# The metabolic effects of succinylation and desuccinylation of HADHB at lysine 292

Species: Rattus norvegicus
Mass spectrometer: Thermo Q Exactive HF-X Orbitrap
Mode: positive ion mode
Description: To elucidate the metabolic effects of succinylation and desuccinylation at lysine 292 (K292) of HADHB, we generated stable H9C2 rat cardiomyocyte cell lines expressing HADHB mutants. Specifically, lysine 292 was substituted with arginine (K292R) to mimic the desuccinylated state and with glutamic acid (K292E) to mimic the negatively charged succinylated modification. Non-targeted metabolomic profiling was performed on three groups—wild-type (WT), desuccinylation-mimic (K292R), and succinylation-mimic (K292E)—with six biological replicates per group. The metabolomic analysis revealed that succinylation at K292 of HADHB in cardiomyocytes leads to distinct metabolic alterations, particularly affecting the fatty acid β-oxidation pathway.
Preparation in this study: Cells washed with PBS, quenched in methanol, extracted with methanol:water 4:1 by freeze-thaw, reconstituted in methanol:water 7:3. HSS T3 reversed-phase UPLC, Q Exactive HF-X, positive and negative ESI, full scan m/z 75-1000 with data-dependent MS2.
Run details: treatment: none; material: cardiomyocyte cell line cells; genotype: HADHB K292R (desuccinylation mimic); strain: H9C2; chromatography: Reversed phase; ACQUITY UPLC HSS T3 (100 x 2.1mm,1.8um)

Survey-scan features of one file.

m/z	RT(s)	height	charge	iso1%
104.0710	56	5.5e6	-	-
98.5125	56	5.3e6	-	-
164.0081	56	4.5e6	-	-
89.5074	56	4.1e6	-	-
112.0184	56	3.4e6	-	-
94.5464	56	3.3e6	-	-
181.0281	56	2.8e6	-	-
81.5212	56	2.7e6	-	-
90.5266	56	2.4e6	-	-
155.9742	56	2.4e6	-	-
460.9879	56	2.1e6	-	-
111.0397	56	1.9e6	-	-
162.1126	56	1.9e6	-	-
347.9031	56	1.6e6	-	-
83.5364	56	1.5e6	-	-
199.0014	56	1.5e6	-	-
352.0552	56	1.4e6	-	-
218.1384	56	1.2e6	-	-
407.1353	56	1.1e6	-	-
379.0019	56	9.6e5	-	-
76.0400	57	8.5e6	-	-
403.0300	57	6.6e6	-	-
289.9442	57	6.6e6	-	-
133.0596	57	6.5e6	-	-
110.0271	57	5.4e6	-	-
142.0263	57	4.7e6	-	-
176.1029	57	4.0e6	-	-
262.0915	57	3.9e6	-	-
343.1446	57	2.8e6	-	-
133.0743	57	2.6e6	-	-
299.0439	57	2.5e6	-	-
277.0627	57	2.5e6	-	-
134.0270	57	2.1e6	-	-
310.9986	57	2.0e6	-	-
185.9604	57	1.6e6	-	-
159.0765	57	1.6e6	-	-
234.9569	57	1.6e6	-	-
213.9829	57	1.5e6	-	-
203.0071	57	1.3e6	-	-
222.0015	57	1.1e6	-	-
95.0690	57	9.2e5	-	-
134.0451	57	8.0e6	-	-
258.1105	57	6.0e6	-	-
137.0639	57	4.4e6	-	-
144.0480	57	3.9e6	-	-
311.9841	57	3.8e6	-	-
409.9030	57	3.8e6	-	-
203.2233	57	3.8e6	-	-
404.8479	57	3.4e6	-	-
522.9860	57	2.6e6	-	-
326.0139	57	2.3e6	-	-
453.9236	57	1.7e6	-	-
381.0465	57	1.6e6	-	-
323.0110	57	1.6e6	-	-
305.9484	57	1.5e6	-	-
387.9214	57	1.4e6	-	-
529.9881	57	1.0e6	-	-
430.9580	57	8.9e5	-	-
101.0714	57	8.4e5	-	-
170.0421	58	7.3e6	-	-
502.8263	58	6.2e6	-	-
204.1234	58	4.7e6	-	-
398.8384	58	4.0e6	-	-
290.0015	58	2.9e6	-	-
379.3041	58	1.6e6	-	-
115.0868	58	1.4e6	-	-
496.8150	58	1.3e6	-	-
366.1397	58	1.2e6	-	-
164.9218	58	7.5e5	-	-
720.7594	58	6.6e5	-	-
270.9332	58	6.6e5	-	-
278.8815	59	5.7e6	-	-
360.8835	59	5.3e6	-	-
108.0811	59	4.4e6	-	-
600.7993	59	2.8e6	-	-
458.8594	59	2.4e6	-	-
384.1505	59	1.7e6	-	-
244.8964	59	1.7e6	-	-
578.8225	59	1.5e6	-	-
518.7994	59	1.4e6	-	-
142.1227	59	1.0e6	-	-
256.2637	59	9.3e5	-	-
338.3416	59	9.3e5	-	-
247.2269	59	8.9e5	-	-
118.0652	59	7.4e5	-	-
261.0370	59	6.9e5	-	-
264.9104	59	6.7e5	-	-
190.0498	59	6.0e5	-	-
436.8785	60	1.7e6	-	-
256.8993	60	1.6e6	-	-
75.0573	60	9.6e5	-	-
141.9990	60	9.2e5	-	-
136.1123	60	7.9e5	-	-
163.1411	60	6.5e5	-	-
143.0815	60	6.0e5	-	-
297.0348	60	5.0e5	-	-
338.9024	60	5.0e6	-	-
116.9950	60	4.7e6	-	-
480.8441	60	2.7e6	-	-
80.9742	60	1.1e6	-	-
556.8352	60	1.1e6	-	-
275.0533	60	9.5e5	-	-
330.0091	60	6.7e5	-	-
179.1060	60	5.4e5	-	-
376.8574	61	8.9e5	-	-
251.0003	61	8.0e5	-	-
128.0422	61	7.1e5	-	-
313.8891	61	6.6e5	-	-
161.9930	61	6.3e5	-	-
85.0765	61	5.7e5	-	-
676.7949	61	5.5e5	-	-
124.0758	61	5.2e5	-	-
113.0004	62	5.0e6	-	-
164.1367	62	2.2e6	-	-
331.0022	62	1.9e6	-	-
204.0866	62	1.1e6	-	-
392.8213	62	7.7e5	-	-
667.1740	62	6.5e5	-	-
110.0602	63	2.8e6	-	-
519.1380	63	2.6e6	-	-
122.0604	63	1.0e6	-	-
200.1729	63	7.0e5	-	-
175.0962	63	6.8e5	-	-
180.1592	63	6.7e5	-	-
193.1225	63	5.4e5	-	-
90.0917	63	2.7e6	-	-
129.1277	63	2.6e6	-	-
144.0656	63	2.0e6	-	-
100.0397	63	9.4e5	-	-
594.1588	63	8.3e5	-	-
172.1697	63	6.8e5	-	-
233.1170	63	6.7e5	-	-
151.0756	63	6.3e5	-	-
97.0403	63	6.1e5	-	-
109.0765	63	6.0e5	-	-
158.0812	63	5.6e5	-	-
251.8884	63	5.4e5	-	-
204.1235	64	6.4e6	-	-
102.0919	64	4.6e6	-	-
124.0589	64	8.5e5	-	-
167.1434	64	6.9e5	-	-
165.0912	64	6.9e5	-	-
159.1014	64	6.6e5	-	-
120.0561	64	6.0e5	-	-
447.3464	64	5.9e5	-	-
227.2006	64	5.6e5	-	-
224.1283	65	4.7e6	-	-
130.0866	65	4.1e6	-	-
155.1068	65	2.5e6	-	-
157.1224	65	2.2e6	-	-
135.0807	65	1.5e6	-	-
121.1014	65	1.2e6	-	-
181.1223	65	1.0e6	-	-
220.1180	65	9.5e5	-	-
536.1648	65	8.6e5	-	-
83.0862	65	8.5e5	-	-
116.1073	65	7.6e5	-	-
156.0653	65	6.5e5	-	-
167.0703	65	6.1e5	-	-
183.0811	66	8.6e6	-	-
75.0640	66	8.5e6	1	10
101.0601	66	7.3e6	-	-
136.0219	66	6.6e6	-	-
147.1129	66	5.6e6	-	-
445.1206	66	5.3e6	-	-
109.1016	66	5.0e6	1	10
95.0862	66	4.2e6	-	-
97.0654	66	4.1e6	-	-
99.0808	66	4.0e6	-	-
88.0400	66	3.8e6	-	-
113.0601	66	3.8e6	-	-
217.0685	66	3.7e6	-	-
81.0704	66	3.6e6	-	-
129.0914	66	3.3e6	-	-
127.0756	66	2.7e6	-	-
127.1117	66	2.4e6	-	-
169.1224	66	2.3e6	-	-
141.0914	66	2.3e6	-	-
181.0495	66	1.8e6	-	-
119.0857	66	1.6e6	-	-
167.1066	66	1.4e6	-	-
96.0451	66	1.4e6	-	-
161.0960	66	1.2e6	-	-
184.0585	66	7.9e5	-	-
328.0111	66	7.6e5	-	-
222.1123	66	7.3e5	-	-
95.0608	66	7.0e5	-	-
149.0597	66	6.7e5	-	-
292.2561	66	5.7e5	-	-
156.1385	66	5.2e5	-	-
225.0427	66	5.1e5	-	-
80.9484	66	5.2e6	-	-
139.1119	66	4.9e6	-	-
79.0217	66	4.5e6	-	-
199.1690	66	4.4e6	-	-
117.1024	66	3.9e6	-	-
223.0642	66	3.4e6	-	-
116.0108	66	3.4e6	-	-
151.1118	66	3.3e6	-	-
99.0444	66	3.3e6	-	-
